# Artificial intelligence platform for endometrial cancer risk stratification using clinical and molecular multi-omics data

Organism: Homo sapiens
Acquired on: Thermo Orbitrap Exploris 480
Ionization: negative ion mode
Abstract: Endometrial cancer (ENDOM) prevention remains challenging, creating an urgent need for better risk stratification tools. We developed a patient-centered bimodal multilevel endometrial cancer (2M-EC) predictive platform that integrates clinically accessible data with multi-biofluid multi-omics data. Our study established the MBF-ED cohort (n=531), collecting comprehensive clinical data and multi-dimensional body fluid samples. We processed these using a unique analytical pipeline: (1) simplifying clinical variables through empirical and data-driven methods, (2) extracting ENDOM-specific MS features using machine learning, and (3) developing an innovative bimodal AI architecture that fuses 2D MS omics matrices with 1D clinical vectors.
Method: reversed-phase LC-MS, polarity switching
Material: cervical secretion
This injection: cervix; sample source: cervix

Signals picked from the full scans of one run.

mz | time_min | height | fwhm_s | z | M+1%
274.081 | 5.40 | 5.4e5 | 5 | - | -
425.168 | 5.40 | 2.8e5 | 3 | 2 | 64
243.124 | 5.41 | 1.2e6 | 4 | 1 | 16
460.176 | 5.41 | 4.4e5 | 7 | - | -
121.038 | 5.41 | 2.7e5 | 14 | - | -
315.174 | 5.42 | 4.8e5 | 4 | - | -
151.040 | 5.42 | 4.7e5 | 5 | - | -
189.113 | 5.42 | 2.7e5 | 5 | - | -
103.040 | 5.43 | 1.1e6 | 24 | - | -
132.923 | 5.43 | 7.5e5 | 62 | - | -
159.103 | 5.43 | 4.9e5 | 3 | - | -
269.151 | 5.43 | 4.2e5 | 5 | - | -
405.176 | 5.43 | 3.7e5 | 4 | - | -
125.097 | 5.44 | 1.7e6 | 3 | - | -
291.083 | 5.44 | 7.7e5 | 4 | - | -
221.082 | 5.44 | 4.4e5 | 3 | - | -
353.098 | 5.44 | 3.1e5 | 3 | - | -
245.139 | 5.44 | 3.0e5 | 5 | - | -
373.085 | 5.44 | 2.7e5 | 3 | - | -
168.139 | 5.44 | 2.7e5 | 3 | - | -
234.111 | 5.45 | 4.7e5 | 4 | - | -
294.132 | 5.45 | 4.6e5 | 3 | - | -
213.113 | 5.45 | 4.2e5 | 5 | - | -
285.065 | 5.45 | 3.2e5 | 5 | - | -
427.159 | 5.46 | 8.9e5 | 5 | 1 | 22
617.322 | 5.46 | 4.0e5 | 8 | 1 | 46
392.281 | 5.46 | 3.9e5 | 3 | - | -
617.737 | 5.47 | 1.0e6 | 5 | 2 | 55
168.103 | 5.47 | 3.8e5 | 4 | - | -
331.132 | 5.47 | 3.3e5 | 5 | - | -
158.061 | 5.47 | 2.7e5 | 4 | - | -
223.028 | 5.49 | 1.6e6 | 4 | - | -
134.061 | 5.49 | 7.0e5 | 4 | - | -
78.959 | 5.49 | 6.6e5 | 7 | - | -
178.051 | 5.49 | 5.3e5 | 4 | - | -
236.971 | 5.49 | 4.3e5 | 226 | - | -
259.955 | 5.49 | 4.2e5 | 5 | - | -
223.097 | 5.49 | 3.3e5 | 4 | - | -
385.235 | 5.50 | 8.8e5 | 4 | - | -
183.103 | 5.50 | 5.1e5 | 5 | - | -
183.005 | 5.51 | 1.8e6 | 5 | 1 | 6
155.036 | 5.51 | 3.2e5 | 3 | - | -
138.020 | 5.52 | 2.0e6 | 4 | 1 | 8
143.108 | 5.52 | 1.1e6 | 4 | - | -
103.040 | 5.53 | 1.0e6 | 3 | - | -
173.118 | 5.53 | 9.0e5 | 4 | - | -
145.087 | 5.54 | 1.4e6 | 4 | 1 | 6
96.960 | 5.56 | 2.6e6 | 3 | - | -
539.250 | 5.57 | 1.9e6 | 4 | 1 | 32
203.129 | 5.57 | 2.6e5 | 4 | - | -
840.426 | 5.59 | 8.6e5 | 3 | 2 | 86
328.249 | 5.59 | 4.4e5 | 13 | 1 | 18
325.213 | 5.59 | 2.6e5 | 7 | - | -
78.959 | 5.60 | 6.4e5 | 114 | - | -
134.047 | 5.60 | 5.2e5 | 3 | - | -
103.040 | 5.61 | 1.0e6 | 8 | - | -
385.169 | 5.61 | 6.8e5 | 5 | 1 | 29
218.130 | 5.61 | 4.8e5 | 4 | - | -
525.270 | 5.62 | 8.2e5 | 4 | 1 | 29
150.002 | 5.62 | 4.8e5 | 4 | - | -
236.127 | 5.62 | 4.5e5 | 3 | - | -
512.334 | 5.62 | 3.4e5 | 5 | 1 | 26
299.026 | 5.62 | 2.8e5 | 4 | - | -
273.171 | 5.62 | 2.6e5 | 5 | - | -
96.960 | 5.63 | 2.7e6 | 72 | - | -
74.025 | 5.63 | 7.5e5 | 127 | - | -
329.176 | 5.63 | 7.4e5 | 3 | 1 | 27
253.106 | 5.63 | 7.1e5 | 4 | - | -
309.218 | 5.63 | 3.7e5 | 7 | - | -
858.067 | 5.63 | 3.2e5 | 3 | 3 | 125
369.240 | 5.63 | 3.1e5 | 7 | - | -
789.361 | 5.63 | 3.0e5 | 3 | 1 | 44
162.056 | 5.64 | 1.7e6 | 4 | 1 | 13
178.051 | 5.64 | 7.9e5 | 4 | 1 | 14
134.061 | 5.64 | 6.8e5 | 4 | - | -
174.002 | 5.64 | 5.5e5 | 96 | - | -
199.098 | 5.64 | 3.2e5 | 5 | - | -
519.280 | 5.64 | 2.6e5 | 5 | - | -
540.202 | 5.65 | 5.4e5 | 3 | 1 | 33
194.036 | 5.65 | 4.0e5 | 3 | - | -
327.229 | 5.65 | 3.4e5 | 3 | - | -
362.255 | 5.66 | 5.1e5 | 9 | 1 | 18
313.119 | 5.67 | 5.2e5 | 5 | 1 | 21
371.255 | 5.67 | 3.2e5 | 7 | - | -
242.989 | 5.68 | 1.1e6 | 7 | 1 | 11
199.007 | 5.70 | 8.4e5 | 4 | - | -
134.047 | 5.70 | 6.1e5 | 15 | - | -
355.224 | 5.71 | 1.9e6 | 4 | 1 | 19
103.040 | 5.71 | 1.0e6 | 13 | - | -
331.191 | 5.71 | 4.6e5 | 3 | - | -
225.113 | 5.71 | 4.0e5 | 7 | - | -
377.206 | 5.71 | 3.4e5 | 3 | - | -
319.169 | 5.71 | 3.1e5 | 4 | - | -
185.118 | 5.72 | 6.2e5 | 5 | - | -
125.097 | 5.72 | 3.4e5 | 5 | - | -
169.087 | 5.72 | 3.2e5 | 5 | - | -
481.244 | 5.73 | 3.9e5 | 4 | - | -
615.307 | 5.74 | 4.3e5 | 5 | 1 | 46
223.028 | 5.75 | 1.8e6 | 4 | - | -
1002.816 | 5.75 | 3.5e5 | 4 | 3 | 120
